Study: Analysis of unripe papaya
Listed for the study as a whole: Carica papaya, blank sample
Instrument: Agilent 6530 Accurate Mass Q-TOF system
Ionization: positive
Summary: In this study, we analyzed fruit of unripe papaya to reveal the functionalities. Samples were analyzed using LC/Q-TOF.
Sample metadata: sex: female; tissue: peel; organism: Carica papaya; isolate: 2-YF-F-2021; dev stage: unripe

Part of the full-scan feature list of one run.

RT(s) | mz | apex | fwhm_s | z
776 | 924.014 | 4.9e3 | 21 | -
777 | 249.995 | 3.6e3 | 60 | -
788 | 121.051 | 3.6e4 | 21 | -
796 | 924.014 | 5.1e3 | 21 | -
806 | 122.053 | 3.3e3 | 21 | -
807 | 370.233 | 4.0e3 | 11 | -
809 | 121.051 | 3.4e4 | 21 | -
811 | 922.010 | 1.4e5 | 21 | 1
813 | 922.010 | 1.4e5 | 22 | 1
824 | 175.976 | 3.1e3 | 162 | -
833 | 121.051 | 3.4e4 | 22 | -
835 | 922.010 | 1.4e5 | 22 | -
840 | 923.012 | 2.6e4 | 22 | -
841 | 924.014 | 4.5e3 | 21 | -
842 | 158.000 | 3.5e3 | 73 | -
854 | 121.051 | 3.8e4 | 22 | -
856 | 140.954 | 3.1e3 | 67 | -
859 | 924.014 | 4.7e3 | 21 | -
861 | 114.091 | 3.8e3 | 8 | -
869 | 923.012 | 2.7e4 | 22 | -
873 | 298.096 | 1.6e4 | 5 | 1
876 | 922.010 | 1.3e5 | 22 | -
876 | 332.133 | 3.5e3 | 6 | -
878 | 121.051 | 3.5e4 | 22 | 1
880 | 296.170 | 3.8e3 | 5 | -
885 | 205.097 | 1.6e4 | 6 | 1
885 | 188.070 | 9.5e3 | 6 | 1
891 | 924.014 | 4.7e3 | 21 | -
896 | 256.190 | 4.7e3 | 6 | 1
896 | 418.243 | 9.3e4 | 6 | 1
899 | 922.010 | 1.2e5 | 22 | -
900 | 121.051 | 3.2e4 | 22 | -
900 | 923.012 | 2.4e4 | 22 | -
913 | 924.014 | 4.3e3 | 21 | -
917 | 158.001 | 4.0e3 | 204 | -
921 | 923.012 | 2.4e4 | 22 | -
922 | 922.010 | 1.2e5 | 22 | -
922 | 121.051 | 3.4e4 | 22 | -
924 | 922.010 | 1.2e5 | 22 | 1
925 | 152.070 | 3.3e3 | 4 | -
926 | 400.123 | 7.5e3 | 4 | -
926 | 422.104 | 3.5e3 | 5 | 1
927 | 924.015 | 4.1e3 | 21 | -
945 | 121.051 | 3.5e4 | 22 | -
945 | 504.243 | 5.6e3 | 9 | 1
947 | 922.010 | 1.2e5 | 22 | 1
952 | 666.295 | 1.0e4 | 4 | 1
956 | 114.091 | 3.3e3 | 30 | -
959 | 504.243 | 5.6e3 | 7 | 1
961 | 344.133 | 3.7e3 | 4 | -
961 | 223.153 | 3.9e3 | 6 | -
962 | 420.259 | 3.2e3 | 4 | -
967 | 121.051 | 3.8e4 | 22 | -
973 | 504.243 | 6.0e4 | 4 | 1
977 | 238.179 | 5.1e3 | 6 | 1
977 | 256.191 | 2.4e5 | 5 | 1
977 | 924.015 | 3.9e3 | 21 | -
987 | 140.953 | 3.4e3 | 77 | -
990 | 922.010 | 1.1e5 | 22 | 1
990 | 121.051 | 3.9e4 | 22 | -
996 | 372.201 | 3.6e3 | 5 | -
1007 | 328.713 | 3.7e3 | 7 | -
1008 | 328.212 | 9.4e3 | 7 | 1
1010 | 238.070 | 4.0e3 | 5 | -
1012 | 922.010 | 1.1e5 | 22 | 1
1012 | 121.051 | 3.9e4 | 22 | -
1013 | 256.191 | 3.2e3 | 13 | -
1026 | 924.014 | 3.5e3 | 21 | -
1035 | 922.010 | 1.0e5 | 22 | 1
1035 | 121.051 | 3.9e4 | 22 | -
1035 | 303.049 | 2.0e4 | 5 | 1
1035 | 757.218 | 9.1e4 | 5 | 1
1035 | 611.160 | 2.7e4 | 4 | 1
1035 | 465.102 | 6.9e3 | 4 | 1
1035 | 779.200 | 3.5e3 | 6 | -
1039 | 531.342 | 1.2e4 | 5 | 1
1040 | 266.175 | 2.3e4 | 5 | 2
1042 | 246.679 | 4.4e3 | 10 | -
1043 | 246.178 | 1.3e4 | 9 | -
1043 | 491.347 | 5.8e3 | 8 | 1
1047 | 258.206 | 4.3e3 | 4 | -
1050 | 313.139 | 4.4e3 | 5 | 1
1053 | 252.086 | 4.5e3 | 4 | -
1056 | 924.014 | 3.5e3 | 21 | -
1057 | 922.010 | 1.0e5 | 22 | 1
1057 | 121.051 | 4.0e4 | 22 | -
1058 | 163.039 | 6.2e3 | 5 | -
1058 | 237.171 | 6.4e3 | 7 | 2
1061 | 923.012 | 1.9e4 | 22 | -
1061 | 247.186 | 2.8e4 | 7 | 2
1066 | 407.290 | 4.2e3 | 7 | -
1066 | 238.180 | 9.8e5 | 7 | 2
1066 | 475.353 | 3.0e5 | 8 | 1
1067 | 220.169 | 8.4e3 | 7 | 1
1067 | 477.359 | 1.6e4 | 8 | -
1074 | 924.014 | 3.3e3 | 21 | -
1079 | 922.010 | 9.7e4 | 22 | -
1079 | 121.051 | 3.8e4 | 22 | 1
1081 | 252.159 | 9.2e3 | 4 | -
1082 | 923.012 | 1.8e4 | 22 | -
